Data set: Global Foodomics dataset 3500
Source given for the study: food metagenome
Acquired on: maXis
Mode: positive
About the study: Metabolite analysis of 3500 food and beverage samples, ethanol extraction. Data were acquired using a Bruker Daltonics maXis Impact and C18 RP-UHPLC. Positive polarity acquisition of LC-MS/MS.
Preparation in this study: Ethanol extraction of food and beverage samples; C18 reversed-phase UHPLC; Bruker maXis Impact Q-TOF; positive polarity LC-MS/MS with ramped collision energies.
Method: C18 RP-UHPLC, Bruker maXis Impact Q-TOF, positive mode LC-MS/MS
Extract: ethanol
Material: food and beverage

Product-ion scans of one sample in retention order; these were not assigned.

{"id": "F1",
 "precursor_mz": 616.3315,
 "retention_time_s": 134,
 "msms": [[129.1019, 21], [186.1234, 16], [204.1332, 15], [243.0958, 33], [261.1556, 21], [393.9712, 21], [413.9832, 15], [415.9726, 15], [455.9877, 27], [475.9936, 40], [477.9850, 38], [540.0068, 100], [558.0192, 41], [616.3297, 63]]}

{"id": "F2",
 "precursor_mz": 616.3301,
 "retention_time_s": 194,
 "msms": [[228.1333, 20], [258.1092, 21], [315.1299, 69], [357.1745, 21], [383.1920, 17], [393.9641, 24], [400.2198, 18], [413.9818, 21], [415.9709, 19], [428.2143, 37], [477.9904, 36], [540.0059, 100], [558.0129, 26], [616.3303, 17]]}

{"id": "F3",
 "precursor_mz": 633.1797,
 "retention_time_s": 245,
 "msms": [[70.0656, 2], [110.0691, 2], [120.0817, 3], [129.0977, 2], [303.0841, 5], [325.0746, 3], [331.1007, 15], [332.1031, 3], [483.1129, 6], [487.1222, 2], [633.1790, 100]]}

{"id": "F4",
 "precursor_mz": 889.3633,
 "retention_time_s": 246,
 "msms": [[110.0703, 27], [216.0951, 20], [229.0920, 21], [286.1303, 50], [313.1158, 29], [411.1655, 20], [543.2216, 28], [571.2126, 46], [588.2408, 100], [589.2413, 39], [687.3031, 25], [719.2853, 47], [720.2850, 21], [881.3544, 20]]}

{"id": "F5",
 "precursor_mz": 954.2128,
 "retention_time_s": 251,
 "msms": [[201.0873, 14], [217.0821, 25], [310.1020, 18], [316.1154, 16], [328.1158, 36], [346.1225, 74], [417.1613, 100], [418.1639, 20], [449.2025, 32], [528.1932, 15], [546.2057, 51], [905.8040, 17], [906.1450, 20], [906.4799, 16]]}

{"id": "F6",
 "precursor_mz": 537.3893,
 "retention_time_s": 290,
 "msms": [[129.1012, 18], [130.0842, 10], [147.1110, 25], [227.1451, 6], [319.2415, 9], [337.2513, 36], [338.2556, 8], [483.3587, 57], [484.3622, 17], [501.3700, 50], [502.3702, 12], [519.3801, 29], [520.3792, 10], [537.3887, 100]]}

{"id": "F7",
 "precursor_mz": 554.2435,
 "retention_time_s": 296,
 "msms": [[148.0032, 4], [395.2542, 2], [484.2470, 2], [500.2118, 2], [502.2588, 2], [518.2263, 3], [519.2297, 1], [520.2673, 3], [536.2384, 12], [537.2341, 2], [538.2318, 2], [554.2462, 100]]}

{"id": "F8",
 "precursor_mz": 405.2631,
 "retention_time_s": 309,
 "msms": [[145.1005, 16], [159.1157, 18], [195.1163, 18], [197.1313, 21], [211.1469, 26], [223.1480, 17], [243.1355, 20], [305.2267, 61], [306.2272, 16], [323.2368, 42], [333.2192, 29], [351.2317, 100], [352.2342, 22], [369.2431, 53]]}

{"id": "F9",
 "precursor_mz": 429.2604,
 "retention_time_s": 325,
 "msms": [[427.2447, 100], [429.2615, 55]]}

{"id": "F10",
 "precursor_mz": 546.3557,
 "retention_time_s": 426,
 "msms": [[86.0945, 5], [104.1064, 10], [124.9993, 11], [146.9808, 17], [152.0558, 4], [184.0718, 100], [185.0725, 5], [258.1109, 4], [339.2916, 14], [485.2636, 15], [486.2676, 4], [507.2511, 14], [544.3330, 10], [546.3549, 11]]}

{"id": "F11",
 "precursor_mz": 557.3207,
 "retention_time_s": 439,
 "msms": [[97.0636, 5], [156.1019, 36], [184.0707, 8], [192.0965, 3], [193.0820, 42], [194.0865, 3], [252.1576, 49], [253.1630, 5], [274.1396, 9], [288.1568, 5], [292.1492, 15], [306.1666, 31], [307.1692, 6], [557.3185, 100]]}

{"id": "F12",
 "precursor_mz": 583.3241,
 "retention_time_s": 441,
 "msms": [[86.0979, 2], [95.0849, 3], [98.9827, 4], [104.1063, 4], [155.0094, 50], [184.0720, 100], [185.0751, 6], [267.2641, 3], [317.0655, 3], [341.3038, 19], [342.3100, 4], [558.0160, 3], [580.3588, 6], [581.3594, 3]]}

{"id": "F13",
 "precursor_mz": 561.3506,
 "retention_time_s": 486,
 "msms": [[156.1008, 33], [184.0728, 5], [197.1152, 34], [198.1189, 6], [204.1347, 9], [252.1582, 37], [253.1626, 7], [274.1412, 5], [292.1531, 10], [310.1988, 26], [311.1997, 9], [405.2346, 5], [559.3235, 12], [561.3514, 100]]}

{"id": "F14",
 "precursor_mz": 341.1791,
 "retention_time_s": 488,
 "msms": [[171.0319, 5], [183.0300, 5], [189.0452, 5], [201.0434, 5], [205.0511, 5], [211.0605, 5], [223.0616, 4], [341.1790, 100]]}

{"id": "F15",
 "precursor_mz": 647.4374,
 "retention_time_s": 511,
 "msms": [[184.0720, 3], [343.1937, 100], [344.1985, 18], [345.1950, 4], [361.2049, 34], [362.2010, 7]]}

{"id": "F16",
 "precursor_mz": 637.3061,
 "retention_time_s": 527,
 "msms": [[147.1163, 9], [239.0466, 5], [337.0238, 35], [338.0254, 3], [393.0863, 46], [394.0865, 7], [469.1175, 8], [470.1252, 3], [525.1802, 36], [526.1837, 11], [581.2438, 100], [582.2458, 35], [583.2455, 6], [637.3058, 34]]}

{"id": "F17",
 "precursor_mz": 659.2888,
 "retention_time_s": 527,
 "msms": [[184.0716, 29], [657.4540, 4], [659.2874, 100]]}

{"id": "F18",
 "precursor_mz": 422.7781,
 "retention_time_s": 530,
 "msms": [[86.0957, 6], [124.9975, 19], [151.1106, 27], [163.1107, 4], [177.1248, 5], [184.0722, 100], [303.2319, 8]]}

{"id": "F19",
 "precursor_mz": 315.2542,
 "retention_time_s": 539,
 "msms": [[86.0941, 5], [124.9977, 24], [184.0722, 100], [185.0758, 10], [228.2299, 5], [236.2371, 46], [237.2381, 9]]}

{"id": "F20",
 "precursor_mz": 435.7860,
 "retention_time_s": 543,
 "msms": [[86.0977, 5], [87.0985, 3], [105.0708, 4], [119.0848, 3], [125.0003, 12], [147.1195, 3], [149.0945, 3], [151.1120, 16], [184.0722, 100], [185.0756, 8], [220.1686, 4], [303.2307, 10], [304.2365, 3], [305.2457, 4]]}

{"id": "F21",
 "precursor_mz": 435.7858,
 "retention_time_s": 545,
 "msms": [[86.0934, 6], [124.9995, 11], [149.0971, 6], [151.1117, 13], [177.1229, 4], [184.0727, 100], [185.0782, 6], [275.2419, 4], [303.2326, 7], [305.2465, 7], [321.2434, 3]]}

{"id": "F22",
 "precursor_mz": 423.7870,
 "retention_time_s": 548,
 "msms": [[86.0958, 9], [124.9990, 22], [151.1108, 9], [184.0715, 100], [185.0751, 7], [220.1694, 15], [303.2299, 9]]}

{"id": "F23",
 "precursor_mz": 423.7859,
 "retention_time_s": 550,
 "msms": [[81.0699, 3], [86.0962, 6], [104.1079, 3], [124.9976, 20], [151.1120, 15], [159.1196, 3], [177.1282, 5], [184.0716, 100], [185.0753, 5], [242.2803, 3], [303.2311, 11], [304.2318, 3], [305.2483, 5], [359.2516, 4]]}

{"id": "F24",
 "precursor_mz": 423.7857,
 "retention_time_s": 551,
 "msms": [[86.0944, 6], [104.1053, 4], [109.0628, 6], [123.0766, 5], [124.9992, 15], [147.1155, 4], [149.0938, 7], [151.1107, 10], [163.1118, 5], [166.0616, 4], [177.1267, 4], [184.0722, 100], [185.0746, 10], [303.2339, 14]]}

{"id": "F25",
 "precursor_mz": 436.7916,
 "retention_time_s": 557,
 "msms": [[109.0639, 4], [109.0999, 5], [124.9997, 13], [179.1420, 15], [184.0724, 100], [185.0728, 4], [303.2324, 7], [331.2517, 5]]}

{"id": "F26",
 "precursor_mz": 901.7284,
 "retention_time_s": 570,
 "msms": [[184.0728, 79], [185.0758, 4], [599.5020, 13], [600.5074, 7], [601.5173, 5], [621.4834, 16], [622.4832, 7], [623.4940, 3], [717.5103, 7], [718.5112, 4], [841.4988, 5], [898.5942, 9], [899.6067, 5], [901.7271, 100]]}

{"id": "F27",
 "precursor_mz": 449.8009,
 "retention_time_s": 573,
 "msms": [[86.0954, 3], [107.0850, 3], [123.0804, 4], [124.9995, 8], [131.0904, 3], [135.0771, 3], [135.1149, 3], [179.1411, 10], [184.0726, 100], [185.0739, 6], [331.2638, 12], [333.2758, 3], [349.2716, 3], [387.2927, 3]]}

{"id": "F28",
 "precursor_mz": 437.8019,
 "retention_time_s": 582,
 "msms": [[86.0954, 4], [119.0854, 3], [124.9994, 12], [135.0804, 4], [147.1190, 3], [166.0606, 3], [179.1418, 14], [184.0723, 100], [185.0742, 4], [331.2581, 3]]}

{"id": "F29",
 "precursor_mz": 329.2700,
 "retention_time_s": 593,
 "msms": [[82.0639, 3], [86.0951, 6], [96.0790, 3], [124.9985, 24], [184.0723, 100], [185.0758, 8], [236.2367, 13], [237.2388, 3], [250.2502, 4], [264.2682, 48], [265.2722, 11]]}

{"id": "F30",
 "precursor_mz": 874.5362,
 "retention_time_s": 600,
 "msms": [[86.0966, 5], [146.9809, 36], [184.0726, 40], [487.2200, 6], [669.4892, 14], [670.4944, 8], [691.4691, 100], [692.4731, 55], [693.4747, 12], [695.5026, 6], [815.4622, 56], [816.4653, 32], [817.4671, 8], [874.5374, 83]]}
